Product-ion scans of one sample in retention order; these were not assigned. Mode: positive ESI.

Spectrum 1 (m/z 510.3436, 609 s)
179.0910 ... 32; 198.0897 ... 32; 210.1135 ... 31; 232.1266 ... 33; 239.0397 ... 45; 242.9203 ... 30; 256.2705 ... 56; 276.1542 ... 36; 306.8948 ... 52; 306.9754 ... 33
310.3604 ... 30; 324.1107 ... 36; 341.3545 ... 49; 349.4218 ... 31; 358.1595 ... 31; 378.8584 ... 31; 381.2952 ... 36; 409.2920 ... 31; 435.6594 ... 34; 467.3476 ... 54
471.8061 ... 57; 474.3058 ... 31; 499.3491 ... 39; 500.3459 ... 42; 507.3607 ... 116; 507.5074 ... 36; 507.5629 ... 44; 507.8674 ... 133; 508.2654 ... 30; 508.3661 ... 113
508.5798 ... 663; 510.3439 ... 1000

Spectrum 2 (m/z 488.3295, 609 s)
109.1009 ... 89; 214.2011 ... 75; 298.8042 ... 72; 311.1884 ... 83; 351.1968 ... 95; 352.0310 ... 89; 355.2499 ... 89; 357.2033 ... 75; 390.2866 ... 72; 406.3057 ... 95
414.3813 ... 75; 443.8818 ... 83; 443.9825 ... 75; 447.3228 ... 93; 468.3771 ... 77; 468.8941 ... 91; 477.3365 ... 89; 480.3064 ... 85; 485.2744 ... 85; 485.8358 ... 101
486.3559 ... 68; 486.4630 ... 68; 486.4927 ... 91; 488.3333 ... 1000

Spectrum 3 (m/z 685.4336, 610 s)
90.9836 ... 52; 152.0681 ... 47; 158.9630 ... 68; 167.1718 ... 47; 222.9967 ... 47; 226.9541 ... 45; 226.9972 ... 48; 255.1090 ... 44; 306.9443 ... 55; 307.0763 ... 59
311.1079 ... 49; 311.1641 ... 48; 335.2777 ... 45; 385.1724 ... 48; 405.1389 ... 44; 407.1248 ... 48; 408.1013 ... 55; 416.8862 ... 53; 420.9630 ... 46; 424.8802 ... 45
447.8977 ... 44; 459.2900 ... 48; 465.8523 ... 47; 517.4473 ... 55; 523.3589 ... 63; 535.6422 ... 52; 548.3195 ... 47; 551.1522 ... 45; 561.3998 ... 49; 570.8712 ... 45
650.4387 ... 58; 661.1576 ... 49; 682.4022 ... 83; 682.4890 ... 49; 683.3555 ... 68; 685.4338 ... 1000

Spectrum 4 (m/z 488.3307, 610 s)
170.1131 ... 73; 191.0687 ... 58; 210.0790 ... 67; 226.9522 ... 73; 275.0774 ... 85; 314.2719 ... 62; 317.1329 ... 65; 319.2383 ... 63; 351.2251 ... 60; 352.8967 ... 57
375.2335 ... 82; 413.3774 ... 62; 419.1722 ... 62; 433.7093 ... 67; 443.1737 ... 58; 447.3251 ... 50; 456.8661 ... 80; 464.3671 ... 109; 466.4539 ... 73; 477.3436 ... 52
478.3460 ... 62; 485.3317 ... 62; 485.3904 ... 77; 486.3660 ... 43; 486.4710 ... 65; 486.8281 ... 70; 488.3349 ... 1000

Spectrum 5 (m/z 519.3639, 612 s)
97.0663 ... 471; 196.1480 ... 482; 213.1426 ... 435; 215.0997 ... 494; 221.1551 ... 424; 243.9394 ... 424; 249.0454 ... 447; 268.0002 ... 471; 268.2935 ... 494; 270.3225 ... 518
277.1847 ... 494; 313.1831 ... 412; 314.1913 ... 424; 338.3429 ... 494; 400.2034 ... 424; 441.3286 ... 447; 449.3383 ... 588; 453.3340 ... 353; 466.4246 ... 576; 480.3598 ... 435
481.4073 ... 530; 482.2899 ... 459; 488.8215 ... 1000; 505.4135 ... 494; 517.3666 ... 894

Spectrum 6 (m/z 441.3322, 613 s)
107.0834 ... 33; 113.0613 ... 35; 147.1192 ... 35; 164.9634 ... 38; 191.1833 ... 39; 195.2289 ... 31; 205.1949 ... 42; 226.9492 ... 33; 231.1755 ... 30; 243.2153 ... 37
245.1872 ... 37; 249.2272 ... 30; 250.9079 ... 30; 287.2427 ... 52; 329.2407 ... 30; 346.1631 ... 29; 351.2997 ... 34; 360.1777 ... 31; 372.0940 ... 29; 375.8815 ... 29
388.3782 ... 30; 390.6880 ... 33; 390.7195 ... 31; 403.2625 ... 34; 403.7183 ... 37; 412.2976 ... 38; 414.1871 ... 38; 423.3622 ... 49; 425.3805 ... 52; 431.3044 ... 35
434.3064 ... 30; 438.2808 ... 34; 438.3659 ... 34; 438.4933 ... 44; 439.3535 ... 38; 441.3326 ... 1000

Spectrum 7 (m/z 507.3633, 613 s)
146.0902 ... 61; 154.0528 ... 58; 177.1176 ... 67; 184.2147 ... 67; 184.8871 ... 52; 218.9227 ... 64; 226.9522 ... 61; 227.0547 ... 55; 227.9548 ... 62; 256.2971 ... 59
270.3116 ... 67; 284.2974 ... 62; 294.9327 ... 61; 300.8619 ... 70; 369.1092 ... 62; 371.8061 ... 76; 390.8572 ... 53; 410.4729 ... 70; 440.3500 ... 58; 440.8262 ... 53
440.9683 ... 58; 441.3327 ... 220; 441.8925 ... 59; 442.3376 ... 93; 444.8471 ... 62; 464.3714 ... 53; 505.3557 ... 100; 507.3656 ... 1000

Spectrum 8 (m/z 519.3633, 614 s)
226.9586 ... 725; 229.1463 ... 823; 235.1355 ... 1000; 235.1599 ... 686; 236.0550 ... 745; 239.0706 ... 823; 259.0790 ... 980; 267.2151 ... 725; 301.2141 ... 706; 309.0680 ... 823
347.2304 ... 823; 406.3139 ... 941; 435.2028 ... 706; 449.3359 ... 607; 455.3146 ... 843; 477.1798 ... 706; 477.3383 ... 666; 488.3349 ... 686; 488.8283 ... 901; 489.3257 ... 882
490.2859 ... 686; 501.9273 ... 941; 513.4301 ... 784; 516.3531 ... 549; 517.3225 ... 921; 517.5559 ... 764

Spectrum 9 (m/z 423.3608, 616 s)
109.1022 ... 145; 125.0940 ... 76; 137.1329 ... 151; 147.1142 ... 66; 159.1123 ... 72; 163.1124 ... 68; 173.1532 ... 101; 177.1589 ... 72; 187.1108 ... 76; 189.1621 ... 113
191.1790 ... 109; 199.0823 ... 74; 203.1497 ... 74; 203.1778 ... 159; 204.1819 ... 68; 205.1591 ... 111; 205.1927 ... 193; 206.2050 ... 146; 217.1986 ... 68; 218.1974 ... 76
219.1720 ... 180; 230.1986 ... 68; 231.1702 ... 119; 232.2188 ... 77; 245.1971 ... 76; 245.2325 ... 76; 255.2103 ... 98; 259.2054 ... 140; 271.2237 ... 68; 284.2398 ... 77
341.2842 ... 72; 404.1096 ... 68; 406.1768 ... 71; 421.2303 ... 71; 421.3013 ... 69; 423.3629 ... 1000

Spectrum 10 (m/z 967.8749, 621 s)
158.9633 ... 47; 226.9516 ... 88; 242.9303 ... 33; 319.7619 ... 34; 361.1878 ... 31; 362.9311 ... 38; 383.1018 ... 37; 420.7884 ... 38; 456.3737 ... 41; 457.1777 ... 41
463.1252 ... 36; 469.0377 ... 35; 492.0779 ... 35; 492.4356 ... 33; 492.5593 ... 33; 492.7846 ... 32; 494.5658 ... 1000; 495.2133 ... 35; 495.3009 ... 701; 495.3860 ... 33
495.5670 ... 408; 495.8500 ... 39; 496.3038 ... 251; 496.5705 ... 146; 497.3131 ... 61; 512.2683 ... 34; 513.1381 ... 40; 542.1303 ... 34; 691.2434 ... 35; 730.9183 ... 36
762.7802 ... 37; 791.0111 ... 43; 856.8417 ... 36; 901.7761 ... 41; 902.0211 ... 36; 967.8776 ... 93

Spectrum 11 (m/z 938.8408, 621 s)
158.9683 ... 93; 167.0846 ... 40; 174.9368 ... 47; 175.0289 ... 65; 226.9516 ... 159; 336.9204 ... 43; 339.0573 ... 69; 404.9119 ... 42; 413.2690 ... 50; 423.9995 ... 48
436.7248 ... 46; 452.0767 ... 42; 466.5374 ... 1000; 467.5394 ... 285; 468.5433 ... 99; 473.3712 ... 43; 476.1293 ... 42; 487.2948 ... 47; 494.5624 ... 53; 495.2973 ... 194
496.3038 ... 61; 496.3522 ... 48; 519.3109 ... 45; 520.1912 ... 43; 528.0605 ... 42; 530.1894 ... 58; 571.3957 ... 43; 616.0889 ... 42; 625.2423 ... 46; 630.8588 ... 47
634.8644 ... 77; 665.5831 ... 51; 670.1918 ... 47; 764.3201 ... 48; 851.7399 ... 46; 896.7446 ... 45

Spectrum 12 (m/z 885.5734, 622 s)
158.9681 ... 118; 200.9548 ... 80; 226.9514 ... 89; 273.9037 ... 78; 277.1845 ... 80; 301.1503 ... 82; 302.1340 ... 85; 325.0938 ... 82; 331.2304 ... 93; 361.1987 ... 80
399.0573 ... 87; 407.1132 ... 91; 411.4942 ... 89; 413.0987 ... 80; 413.2656 ... 148; 430.9109 ... 82; 442.8672 ... 80; 446.3307 ... 87; 468.2971 ... 103; 493.5399 ... 120
494.5664 ... 1000; 495.3011 ... 612; 495.3705 ... 82; 495.5632 ... 274; 496.2993 ... 183; 502.1776 ... 109; 503.1861 ... 80; 527.2689 ... 91; 561.3155 ... 85; 565.3972 ... 103
591.2632 ... 103; 592.2494 ... 85; 610.1579 ... 85; 840.4379 ... 101; 855.8506 ... 87; 866.5219 ... 82

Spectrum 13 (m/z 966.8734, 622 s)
158.9614 ... 54; 226.9484 ... 121; 242.9176 ... 54; 258.0296 ... 57; 284.9121 ... 57; 362.9338 ... 61; 364.0337 ... 52; 417.2637 ... 57; 431.0899 ... 57; 439.8202 ... 54
453.1559 ... 55; 478.1852 ... 64; 489.5860 ... 64; 491.1639 ... 61; 492.5455 ... 58; 493.3807 ... 52; 494.5655 ... 1000; 495.2974 ... 297; 495.3633 ... 55; 495.5684 ... 323
496.3120 ... 143; 496.5712 ... 71; 513.3089 ... 63; 527.2461 ... 87; 538.2439 ... 60; 545.2623 ... 54; 571.3475 ... 57; 573.4236 ... 55; 664.9509 ... 55; 668.6205 ... 58
696.8513 ... 57; 756.4324 ... 57; 763.8406 ... 76; 767.2494 ... 67; 836.5822 ... 61; 966.8762 ... 156

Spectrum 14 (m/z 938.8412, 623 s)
172.1076 ... 76; 226.9499 ... 129; 270.0404 ... 72; 345.0534 ... 92; 362.9125 ... 74; 402.8394 ... 88; 413.2645 ... 70; 429.1622 ... 92; 429.3354 ... 68; 430.9095 ... 96
463.0518 ... 82; 463.8574 ... 70; 466.5349 ... 1000; 466.9747 ... 88; 467.1812 ... 70; 467.5390 ... 140; 468.5433 ... 218; 481.3634 ... 115; 494.5754 ... 162; 495.2987 ... 263
499.6963 ... 80; 501.2904 ... 74; 507.3558 ... 88; 528.1651 ... 70; 547.1556 ... 68; 564.1389 ... 70; 598.2416 ... 99; 609.4073 ... 70; 620.7606 ... 80; 626.1428 ... 99
647.3264 ... 84; 677.7609 ... 72; 737.7889 ... 72; 773.3258 ... 103; 874.1670 ... 86; 938.8324 ... 96

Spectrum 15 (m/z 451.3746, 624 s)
107.0853 ... 60; 185.8905 ... 61; 189.0133 ... 68; 193.0738 ... 65; 201.0983 ... 58; 293.0554 ... 61; 296.0717 ... 65; 332.8327 ... 71; 355.0435 ... 60; 384.0555 ... 74
387.2411 ... 68; 404.8224 ... 60; 413.2538 ... 68; 413.3729 ... 61; 419.1065 ... 99; 422.3030 ... 58; 433.1121 ... 60; 448.3486 ... 52; 451.3728 ... 1000

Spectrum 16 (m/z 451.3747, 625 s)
132.9652 ... 57; 137.0609 ... 42; 141.0626 ... 41; 159.0352 ... 46; 185.8928 ... 62; 195.0697 ... 38; 200.8552 ... 47; 215.0578 ... 39; 265.1036 ... 39; 271.9395 ... 39
304.2571 ... 49; 339.2461 ... 38; 369.8540 ... 42; 384.1952 ... 50; 385.2297 ... 38; 405.9276 ... 41; 413.1737 ... 38; 413.2699 ... 56; 416.8391 ... 67; 449.2897 ... 39
449.3952 ... 39; 451.3732 ... 1000

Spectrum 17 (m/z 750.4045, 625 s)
158.9599 ... 30; 173.1084 ... 30; 226.9492 ... 69; 269.0916 ... 45; 291.0887 ... 32; 311.2613 ... 39; 319.0309 ... 32; 332.1569 ... 31; 412.0862 ... 31; 430.9227 ... 35
437.0760 ... 34; 439.1006 ... 33; 455.0728 ... 36; 466.5354 ... 48; 475.1310 ... 31; 495.5649 ... 42; 521.2147 ... 32; 651.2693 ... 49; 653.3161 ... 40; 662.5020 ... 36
691.5693 ... 32; 693.3514 ... 78; 695.3359 ... 61; 709.2549 ... 35; 709.3776 ... 1000; 709.4977 ... 59; 709.5510 ... 39; 709.6813 ... 37; 710.3818 ... 648; 711.2861 ... 48
711.3746 ... 702; 712.3771 ... 289; 713.3930 ... 68; 729.8170 ... 39; 748.5452 ... 43; 750.4056 ... 37

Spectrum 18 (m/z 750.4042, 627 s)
147.1239 ... 35; 240.0620 ... 28; 242.0430 ... 29; 258.0577 ... 34; 271.1169 ... 28; 295.1613 ... 38; 315.0482 ... 28; 320.8651 ... 29; 361.2886 ... 29; 400.1146 ... 32
404.9104 ... 31; 441.0904 ... 35; 450.1516 ... 29; 465.2161 ... 29; 469.3637 ... 31; 471.0944 ... 28; 475.1423 ... 28; 477.1053 ... 31; 555.0459 ... 28; 591.1489 ... 33
614.8719 ... 28; 675.4916 ... 28; 682.4256 ... 29; 685.3351 ... 31; 690.2366 ... 36; 693.3385 ... 62; 694.3197 ... 31; 695.3491 ... 36; 709.3786 ... 1000; 710.3820 ... 601
711.3812 ... 430; 712.3787 ... 328; 713.3765 ... 34; 713.4736 ... 30; 746.8345 ... 45; 746.8792 ... 49

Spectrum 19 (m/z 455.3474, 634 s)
133.0872 ... 50; 148.9863 ... 69; 171.2103 ... 47; 180.0608 ... 65; 185.8797 ... 45; 221.7559 ... 48; 226.9502 ... 94; 252.8789 ... 45; 254.0767 ... 49; 254.8800 ... 43
320.8665 ... 120; 323.0340 ... 41; 350.2632 ... 57; 357.2334 ... 53; 385.1740 ... 45; 408.6923 ... 47; 411.3401 ... 54; 413.2541 ... 86; 422.1683 ... 45; 423.3141 ... 43
424.2770 ... 61; 432.8100 ... 45; 438.1847 ... 65; 440.9848 ... 53; 451.3818 ... 86; 452.3073 ... 58; 452.4838 ... 68; 452.8205 ... 45; 453.3531 ... 349; 453.4763 ... 45
453.7909 ... 61; 455.3510 ... 1000

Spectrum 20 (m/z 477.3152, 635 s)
228.2733 ... 210; 256.2673 ... 179; 267.2377 ... 287; 307.1498 ... 200; 308.2077 ... 190; 315.1014 ... 220; 400.2861 ... 190; 410.7792 ... 195; 445.2914 ... 1000; 446.3097 ... 261
454.2447 ... 220; 454.3805 ... 195; 457.3339 ... 205; 474.3143 ... 272; 475.3272 ... 159; 475.3954 ... 164; 477.3177 ... 138

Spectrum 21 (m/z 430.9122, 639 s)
95.0488 ... 100; 111.1140 ... 181; 119.0850 ... 93; 141.0910 ... 116; 147.1140 ... 137; 149.1003 ... 90; 158.9610 ... 102; 162.1376 ... 104; 175.1123 ... 95; 175.1519 ... 102
197.1408 ... 132; 203.1438 ... 130; 203.1835 ... 222; 208.0984 ... 100; 211.1501 ... 104; 221.1956 ... 90; 222.2210 ... 100; 226.9500 ... 1000; 235.2371 ... 100; 257.1834 ... 102
269.2191 ... 104; 290.2948 ... 97; 311.2650 ... 90; 313.2487 ... 109; 314.8418 ... 116; 315.2881 ... 104; 317.2803 ... 164; 318.8677 ... 141; 347.2925 ... 113; 383.3670 ... 224
393.3490 ... 220; 394.3503 ... 123; 411.3647 ... 375; 412.3600 ... 125; 427.8298 ... 113; 429.3703 ... 139

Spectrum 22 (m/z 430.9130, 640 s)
149.1295 ... 39; 151.1121 ... 40; 155.1836 ... 47; 157.1117 ... 52; 158.9627 ... 102; 159.1140 ... 49; 171.1175 ... 58; 173.1308 ... 94; 175.1062 ... 54; 177.1506 ... 44
189.1267 ... 59; 226.9519 ... 1000; 227.9561 ... 52; 250.8925 ... 40; 255.2056 ... 59; 271.2025 ... 44; 273.2610 ... 47; 281.2353 ... 62; 309.2459 ... 50; 317.2847 ... 109
329.2787 ... 49; 330.2883 ... 52; 333.2739 ... 51; 344.3059 ... 40; 362.9286 ... 54; 379.3286 ... 50; 383.3647 ... 53; 385.3461 ... 75; 386.3510 ... 39; 393.3506 ... 104
394.3506 ... 44; 411.3621 ... 364; 412.3652 ... 108; 428.3026 ... 54; 429.3221 ... 87; 429.3726 ... 278

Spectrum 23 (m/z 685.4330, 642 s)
158.9617 ... 67; 212.0314 ... 48; 226.9520 ... 124; 227.9705 ... 64; 232.8952 ... 44; 235.1378 ... 40; 246.0051 ... 46; 270.0442 ... 43; 277.1751 ... 43; 292.0931 ... 45
294.9442 ... 45; 299.1012 ... 40; 309.0916 ... 117; 311.0935 ... 45; 337.0705 ... 55; 353.8009 ... 43; 355.1060 ... 129; 362.9327 ... 40; 387.1189 ... 55; 388.1232 ... 74
405.1299 ... 362; 406.1344 ... 106; 407.1009 ... 53; 409.0788 ... 42; 496.6764 ... 40; 498.8789 ... 42; 501.7772 ... 43; 509.3403 ... 41; 606.3905 ... 43; 614.9092 ... 41
643.3416 ... 73; 644.2906 ... 40; 681.4154 ... 53; 682.4136 ... 48; 683.4070 ... 122; 685.4382 ... 1000

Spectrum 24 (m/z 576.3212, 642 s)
49.9863 ... 92; 158.9684 ... 99; 184.9860 ... 95; 190.9042 ... 77; 226.9469 ... 84; 230.0429 ... 725; 231.0436 ... 90; 252.0237 ... 568; 258.0013 ... 75; 261.1451 ... 69
262.1548 ... 95; 273.1833 ... 86; 306.8964 ... 219; 311.3405 ... 95; 327.9645 ... 84; 386.3815 ... 77; 437.3534 ... 77; 494.1247 ... 101; 508.3371 ... 1000; 509.3400 ... 478
510.3326 ... 82; 540.3526 ... 95; 561.5052 ... 84; 573.3943 ... 125; 573.4284 ... 178; 573.5677 ... 77; 574.3976 ... 69; 574.4493 ... 77; 576.3292 ... 260

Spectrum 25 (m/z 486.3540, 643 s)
208.0596 ... 1000; 209.0622 ... 84; 480.5569 ... 55; 481.5537 ... 25; 486.3571 ... 926

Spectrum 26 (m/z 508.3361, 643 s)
111.1167 ... 121; 122.0986 ... 100; 157.1193 ... 98; 210.0796 ... 106; 216.8638 ... 128; 230.0428 ... 455; 231.0491 ... 93; 256.2586 ... 93; 256.2952 ... 108; 263.1353 ... 108
278.1733 ... 93; 290.3540 ... 93; 308.2192 ... 103; 318.7877 ... 123; 372.8211 ... 93; 407.1982 ... 88; 432.2734 ... 106; 451.7909 ... 88; 467.3428 ... 138; 468.3830 ... 118
469.3635 ... 100; 471.0985 ... 201; 491.4515 ... 126; 505.3620 ... 186; 505.4306 ... 80; 505.5042 ... 93; 506.3658 ... 191; 506.5597 ... 173; 506.7158 ... 93; 508.3401 ... 1000

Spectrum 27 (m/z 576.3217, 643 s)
131.1614 ... 68; 176.1156 ... 75; 212.0365 ... 237; 221.1173 ... 56; 226.9580 ... 64; 230.0393 ... 810; 231.0442 ... 153; 232.0394 ... 63; 237.0874 ... 71; 252.0229 ... 337
252.0638 ... 61; 253.0273 ... 108; 261.1502 ... 144; 271.9051 ... 59; 296.0968 ... 85; 298.0245 ... 68; 333.3026 ... 61; 336.9316 ... 66; 339.1638 ... 66; 439.0866 ... 59
508.3383 ... 1000; 509.3444 ... 127; 510.3367 ... 130; 511.3301 ... 68; 531.1342 ... 68; 533.0166 ... 63; 573.4440 ... 47; 574.4133 ... 137; 574.4880 ... 70; 576.3257 ... 427

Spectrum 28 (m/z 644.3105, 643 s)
172.1236 ... 120; 184.8912 ... 81; 193.0912 ... 135; 212.0248 ... 88; 226.9588 ... 111; 230.0411 ... 1000; 231.0384 ... 173; 232.0485 ... 92; 235.1728 ... 77; 247.0864 ... 94
263.0482 ... 77; 288.9279 ... 81; 301.1770 ... 83; 320.0262 ... 79; 320.0861 ... 85; 323.7070 ... 90; 333.1391 ... 105; 333.2336 ... 92; 341.2858 ... 77; 352.9179 ... 79
362.9339 ... 81; 363.0774 ... 79; 363.1084 ... 88; 389.2349 ... 83; 508.3389 ... 528; 509.3401 ... 248; 525.2243 ... 126; 535.3397 ... 88; 576.3284 ... 333; 577.3287 ... 100
605.4252 ... 81; 612.9808 ... 90; 640.4487 ... 79; 641.3254 ... 96; 642.4219 ... 85; 644.3139 ... 395

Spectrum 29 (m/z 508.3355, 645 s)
158.9646 ... 76; 168.0998 ... 94; 170.0824 ... 88; 186.0784 ... 82; 230.0417 ... 844; 231.0442 ... 78; 240.2327 ... 76; 254.2869 ... 76; 317.7081 ... 96; 333.3242 ... 84
347.7877 ... 76; 354.1002 ... 80; 400.6697 ... 80; 409.2368 ... 90; 428.1325 ... 80; 437.3489 ... 80; 451.8186 ... 75; 457.3991 ... 80; 462.6798 ... 82; 464.3853 ... 90
468.3506 ... 82; 470.3781 ... 161; 471.7942 ... 92; 472.2632 ... 94; 473.7740 ... 76; 474.3287 ... 90; 476.2944 ... 88; 487.8222 ... 80; 505.3490 ... 168; 505.4145 ... 115
505.7214 ... 82; 506.2721 ... 82; 506.3525 ... 105; 506.3842 ... 111; 506.5680 ... 142; 508.3358 ... 1000

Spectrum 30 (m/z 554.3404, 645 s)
136.9149 ... 38; 147.0810 ... 38; 158.9670 ... 38; 200.9438 ... 45; 212.0310 ... 61; 216.1081 ... 39; 226.2576 ... 48; 226.9536 ... 78; 230.0408 ... 527; 231.0471 ... 46
232.0453 ... 34; 241.7436 ... 46; 265.0510 ... 49; 280.9987 ... 39; 282.8869 ... 38; 297.0633 ... 35; 348.1070 ... 38; 352.8990 ... 47; 403.2994 ... 39; 482.2115 ... 40
484.2679 ... 39; 486.3550 ... 35; 486.3945 ... 42; 495.3683 ... 43; 508.3370 ... 1000; 508.5586 ... 47; 509.3409 ... 463; 510.3342 ... 130; 524.2574 ... 36; 549.3605 ... 39
551.3515 ... 46; 551.4626 ... 37; 551.6301 ... 43; 552.6045 ... 48; 552.6563 ... 49; 554.3486 ... 45

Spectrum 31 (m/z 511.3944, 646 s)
55.9685 ... 68; 158.9733 ... 70; 226.9466 ... 83; 230.0427 ... 64; 249.7872 ... 78; 256.2639 ... 125; 256.2998 ... 70; 270.3154 ... 165; 271.3065 ... 83; 280.2983 ... 72
284.2945 ... 68; 286.0288 ... 70; 306.8994 ... 74; 315.1905 ... 93; 316.7968 ... 74; 326.9052 ... 81; 334.1530 ... 74; 387.8181 ... 72; 420.8208 ... 70; 453.7751 ... 95
464.0677 ... 66; 465.2261 ... 68; 472.3841 ... 72; 473.0937 ... 53; 480.5082 ... 66; 489.8087 ... 78; 494.5680 ... 64; 495.3725 ... 95; 504.3703 ... 72; 508.3287 ... 61
508.5797 ... 1000; 509.3132 ... 123; 509.3669 ... 127; 509.5801 ... 530; 509.7215 ... 78; 511.3956 ... 422

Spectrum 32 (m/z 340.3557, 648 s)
128.1110 ... 65; 132.9911 ... 65; 171.0362 ... 65; 217.8642 ... 72; 270.3056 ... 67; 273.1567 ... 63; 304.3108 ... 63; 321.3226 ... 70; 337.8964 ... 70; 338.3364 ... 130
340.3570 ... 1000

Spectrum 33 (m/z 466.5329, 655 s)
134.9994 ... 5; 226.9491 ... 8; 239.1496 ... 6; 242.2792 ... 13; 311.2557 ... 5; 330.8810 ... 6; 333.9656 ... 6; 337.2472 ... 5; 340.2620 ... 5; 352.7934 ... 7
355.2862 ... 5; 431.0959 ... 5; 434.8730 ... 6; 463.8807 ... 6; 466.5335 ... 1000

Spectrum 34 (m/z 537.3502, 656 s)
128.9542 ... 66; 135.0780 ... 79; 236.2284 ... 72; 263.1658 ... 76; 270.9654 ... 70; 281.0937 ... 88; 284.2888 ... 116; 284.3197 ... 64; 285.1526 ... 96; 285.2904 ... 83
305.1776 ... 77; 307.8154 ... 103; 337.7262 ... 72; 343.7928 ... 44; 352.8033 ... 66; 381.7954 ... 64; 425.9376 ... 76; 455.3383 ... 64; 463.0109 ... 81; 469.3632 ... 1000
470.3658 ... 438; 471.3769 ... 112; 471.7932 ... 98; 499.0177 ... 68; 505.8032 ... 66; 509.8219 ... 66; 510.4018 ... 74; 511.3915 ... 64; 535.4065 ... 64; 535.5867 ... 64

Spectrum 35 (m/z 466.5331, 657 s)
102.0903 ... 13; 134.9995 ... 14; 172.1277 ... 19; 184.8873 ... 14; 189.0074 ... 13; 204.9034 ... 15; 213.1415 ... 15; 226.9507 ... 14; 231.0960 ... 14; 242.2805 ... 19
243.2455 ... 17; 264.9869 ... 16; 270.3185 ... 25; 279.0886 ... 15; 279.1218 ... 16; 310.2192 ... 16; 312.0800 ... 15; 423.2802 ... 13; 425.3876 ... 14; 431.2758 ... 14
434.2841 ... 14; 454.2562 ... 16; 466.5325 ... 1000

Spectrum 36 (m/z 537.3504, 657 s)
121.1014 ... 39; 123.1160 ... 43; 187.1486 ... 35; 190.8645 ... 34; 246.1035 ... 48; 268.3057 ... 40; 268.9576 ... 34; 282.3131 ... 39; 284.2926 ... 34; 295.0786 ... 37
320.8680 ... 39; 331.0369 ... 40; 352.3886 ... 37; 401.7917 ... 37; 412.2679 ... 38; 415.9131 ... 37; 443.3105 ... 41; 448.3746 ... 36; 453.7939 ... 37; 462.4289 ... 55
464.7902 ... 42; 469.3634 ... 1000; 469.4403 ... 45; 470.3706 ... 401; 471.3747 ... 97; 471.7875 ... 43; 476.2830 ... 46; 485.2160 ... 53; 487.3725 ... 49; 489.8128 ... 44
492.5254 ... 39; 520.2881 ... 38; 533.8177 ... 35; 535.3271 ... 35; 535.3956 ... 102; 537.3478 ... 54

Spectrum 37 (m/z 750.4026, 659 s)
197.1439 ... 67; 226.9503 ... 192; 323.1832 ... 62; 342.2117 ... 69; 346.7886 ... 52; 350.0358 ... 62; 350.8593 ... 73; 351.0718 ... 83; 351.2173 ... 62; 379.2768 ... 64
430.9205 ... 73; 434.1815 ... 79; 439.0807 ... 62; 466.5394 ... 69; 467.3824 ... 71; 469.1254 ... 121; 494.5634 ... 111; 498.9169 ... 93; 519.3046 ... 60; 584.8748 ... 60
586.7874 ... 71; 641.8422 ... 86; 649.4739 ... 64; 653.3193 ... 104; 667.3998 ... 64; 693.3422 ... 111; 709.3803 ... 1000; 710.3787 ... 394; 711.3782 ... 408; 712.3831 ... 133
746.8468 ... 138; 747.7575 ... 67; 747.8555 ... 183; 748.3508 ... 66; 748.6721 ... 60; 748.8637 ... 90

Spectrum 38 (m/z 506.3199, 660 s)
133.0827 ... 70; 136.1122 ... 72; 184.8859 ... 70; 191.1043 ... 72; 226.9542 ... 105; 228.0221 ... 386; 229.0660 ... 95; 232.8974 ... 75; 244.9689 ... 70; 263.2022 ... 77
335.1827 ... 70; 336.8647 ... 69; 370.3298 ... 72; 389.8485 ... 92; 405.7843 ... 79; 441.3031 ... 141; 441.3374 ... 85; 449.7889 ... 134; 465.2208 ... 69; 466.9998 ... 74
469.2175 ... 80; 469.3670 ... 731; 481.3600 ... 70; 485.4586 ... 75; 501.3374 ... 107; 502.3846 ... 104; 502.4913 ... 625; 503.4993 ... 792; 504.2971 ... 70; 504.4509 ... 74
504.5020 ... 353; 504.7536 ... 94; 504.8089 ... 94; 506.3215 ... 1000

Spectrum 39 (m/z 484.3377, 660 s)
142.1192 ... 54; 151.1539 ... 99; 152.1540 ... 59; 158.9879 ... 64; 206.0427 ... 1000; 207.0459 ... 223; 208.0513 ... 57; 226.9521 ... 59; 229.2125 ... 76; 232.1296 ... 62
256.2708 ... 68; 256.2992 ... 70; 311.2060 ... 62; 376.3754 ... 84; 441.2944 ... 99; 443.2950 ... 70; 459.2428 ... 78; 464.4569 ... 60; 480.5383 ... 40; 481.3238 ... 74
481.3616 ... 143; 481.3912 ... 133; 481.5197 ... 347; 481.5541 ... 437; 482.2925 ... 62; 482.3572 ... 65; 482.3908 ... 127; 482.5530 ... 257; 482.8023 ... 79; 484.3374 ... 718

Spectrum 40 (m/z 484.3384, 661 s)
206.0433 ... 1000; 207.0482 ... 163; 208.0545 ... 32; 224.0531 ... 29; 226.0595 ... 21; 415.0260 ... 21; 441.2976 ... 73; 447.0748 ... 21; 450.8830 ... 23; 480.5417 ... 26
481.3694 ... 40; 481.5527 ... 385; 481.8310 ... 21; 482.2988 ... 32; 482.3665 ... 39; 482.5529 ... 155; 484.3401 ... 696

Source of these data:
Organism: Cyanobacteria
Acquired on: maXis
Preparation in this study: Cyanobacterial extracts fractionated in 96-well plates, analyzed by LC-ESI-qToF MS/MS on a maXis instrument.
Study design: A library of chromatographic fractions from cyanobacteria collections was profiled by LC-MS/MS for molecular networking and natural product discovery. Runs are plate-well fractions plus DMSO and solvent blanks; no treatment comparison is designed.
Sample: method: LC-ESI-qToF MS/MS, maXis
Title: Cyanobacteria
